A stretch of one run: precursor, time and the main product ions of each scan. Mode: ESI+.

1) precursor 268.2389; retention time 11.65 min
```text
pic 84.050 intensité 74
pic 84.082 intensité 37
pic 88.114 intensité 320
pic 107.083 intensité 42
pic 125.106 intensité 135
pic 126.093 intensité 428
pic 143.155 intensité 553
pic 148.944 intensité 147
pic 152.106 intensité 396
pic 152.128 intensité 149
pic 167.149 intensité 234
pic 184.065 intensité 109
pic 209.164 intensité 1000
pic 226.086 intensité 121
pic 251.190 intensité 468
```

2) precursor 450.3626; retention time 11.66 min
```text
pic 58.889 intensité 63
pic 59.063 intensité 1000
pic 60.069 intensité 151
pic 60.087 intensité 48
pic 88.112 intensité 106
pic 88.123 intensité 38
pic 102.130 intensité 41
pic 189.050 intensité 113
pic 227.126 intensité 93
pic 263.012 intensité 199
pic 301.145 intensité 36
pic 391.293 intensité 162
pic 433.326 intensité 85
```

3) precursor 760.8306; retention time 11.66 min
```text
pic 124.998 intensité 12
pic 184.072 intensité 449
pic 758.163 intensité 37
pic 758.359 intensité 18
pic 760.826 intensité 1000
```

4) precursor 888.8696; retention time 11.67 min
```text
pic 531.510 intensité 34
pic 533.536 intensité 31
pic 561.556 intensité 41
pic 589.499 intensité 56
pic 589.538 intensité 37
pic 589.587 intensité 153
pic 589.615 intensité 43
pic 591.594 intensité 42
pic 617.620 intensité 240
pic 617.650 intensité 60
pic 703.645 intensité 104
pic 703.673 intensité 139
pic 801.541 intensité 46
pic 828.794 intensité 31
pic 830.909 intensité 107
pic 871.844 intensité 62
pic 871.923 intensité 64
pic 888.879 intensité 1000
```

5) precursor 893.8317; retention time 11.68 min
```text
pic 527.320 intensité 6
pic 576.376 intensité 10
pic 652.587 intensité 8
pic 800.624 intensité 7
pic 808.572 intensité 7
pic 828.676 intensité 52
pic 828.723 intensité 7
pic 833.803 intensité 6
pic 834.617 intensité 31
pic 835.657 intensité 53
pic 835.698 intensité 19
pic 846.642 intensité 6
pic 858.713 intensité 25
pic 858.745 intensité 6
pic 876.737 intensité 6
pic 876.913 intensité 6
pic 890.972 intensité 6
pic 893.832 intensité 1000
```

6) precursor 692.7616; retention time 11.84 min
```text
pic 244.263 intensité 19
pic 272.295 intensité 12
pic 282.315 intensité 35
pic 286.309 intensité 12
pic 300.328 intensité 10
pic 301.141 intensité 82
pic 302.145 intensité 47
pic 310.344 intensité 14
pic 312.355 intensité 8
pic 328.355 intensité 14
pic 413.267 intensité 163
pic 414.269 intensité 267
pic 520.574 intensité 8
pic 577.518 intensité 195
pic 675.478 intensité 8
pic 692.760 intensité 1000
```

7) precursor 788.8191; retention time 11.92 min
```text
pic 184.073 intensité 251
pic 185.077 intensité 11
pic 520.548 intensité 38
pic 548.577 intensité 29
pic 603.534 intensité 199
pic 690.654 intensité 14
pic 786.139 intensité 9
pic 788.823 intensité 1000
```

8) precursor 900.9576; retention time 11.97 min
```text
pic 184.074 intensité 50
pic 599.507 intensité 30
pic 600.506 intensité 22
pic 601.519 intensité 733
pic 602.523 intensité 21
pic 603.535 intensité 376
pic 715.667 intensité 29
pic 842.906 intensité 1000
pic 883.779 intensité 140
pic 900.965 intensité 761
```

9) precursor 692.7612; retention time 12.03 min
```text
pic 282.316 intensité 51
pic 286.310 intensité 29
pic 300.326 intensité 62
pic 301.141 intensité 96
pic 302.145 intensité 62
pic 312.359 intensité 10
pic 328.357 intensité 155
pic 370.403 intensité 48
pic 412.449 intensité 26
pic 413.266 intensité 215
pic 414.269 intensité 315
pic 454.499 intensité 42
pic 496.543 intensité 11
pic 538.588 intensité 24
pic 577.517 intensité 223
pic 604.673 intensité 11
pic 675.494 intensité 15
pic 692.762 intensité 1000
```

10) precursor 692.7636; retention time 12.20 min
```text
pic 300.325 intensité 18
pic 301.140 intensité 95
pic 302.144 intensité 60
pic 328.357 intensité 726
pic 356.388 intensité 143
pic 370.404 intensité 36
pic 413.265 intensité 191
pic 414.268 intensité 279
pic 538.593 intensité 30
pic 577.518 intensité 199
pic 692.761 intensité 1000
```

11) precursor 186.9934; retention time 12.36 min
```text
pic 54.938 intensité 90
pic 84.083 intensité 140
pic 85.942 intensité 56
pic 88.025 intensité 57
pic 104.992 intensité 902
pic 105.027 intensité 94
pic 113.948 intensité 162
pic 123.075 intensité 135
pic 123.093 intensité 68
pic 127.954 intensité 538
pic 127.964 intensité 103
pic 141.092 intensité 36
pic 145.053 intensité 147
pic 145.102 intensité 220
pic 152.105 intensité 75
pic 169.084 intensité 198
pic 169.971 intensité 1000
pic 186.994 intensité 897
```

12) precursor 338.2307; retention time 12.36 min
```text
pic 59.064 intensité 1000
pic 60.065 intensité 234
pic 60.083 intensité 446
pic 101.065 intensité 47
pic 102.130 intensité 47
pic 149.022 intensité 210
pic 226.990 intensité 24
pic 277.941 intensité 52
pic 278.932 intensité 91
pic 279.155 intensité 157
```

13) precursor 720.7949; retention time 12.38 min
```text
pic 184.070 intensité 7
pic 272.296 intensité 63
pic 300.326 intensité 92
pic 310.349 intensité 17
pic 314.345 intensité 18
pic 328.355 intensité 13
pic 338.376 intensité 11
pic 340.389 intensité 36
pic 356.387 intensité 69
pic 464.513 intensité 6
pic 566.624 intensité 10
pic 579.539 intensité 21
pic 605.548 intensité 137
pic 676.780 intensité 6
pic 703.433 intensité 7
pic 703.525 intensité 6
pic 720.793 intensité 1000
```

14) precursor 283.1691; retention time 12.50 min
```text
pic 102.970 intensité 213
pic 114.961 intensité 1000
pic 140.036 intensité 210
pic 150.028 intensité 386
pic 151.027 intensité 735
pic 152.032 intensité 729
pic 153.035 intensité 520
pic 154.097 intensité 294
pic 156.105 intensité 197
pic 171.024 intensité 395
pic 180.973 intensité 345
pic 196.144 intensité 313
pic 208.094 intensité 227
pic 222.993 intensité 294
pic 223.118 intensité 255
pic 224.141 intensité 275
pic 227.084 intensité 654
pic 238.852 intensité 284
```

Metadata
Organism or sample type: Mus musculus
Study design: Male C57BL6 mice were fed control or high-fat diet, some given streptozotocin, and some switched back from high-fat to control chow (diet reversal). Plasma, sciatic nerve and dorsal root ganglia were collected at 16 or 24 weeks of age to study effects on neuropathy by lipidomics.
Sample: strain: C57BL/6; material: dorsal root ganglia; treatment: high-fat diet; time: 16 weeks of age
Study: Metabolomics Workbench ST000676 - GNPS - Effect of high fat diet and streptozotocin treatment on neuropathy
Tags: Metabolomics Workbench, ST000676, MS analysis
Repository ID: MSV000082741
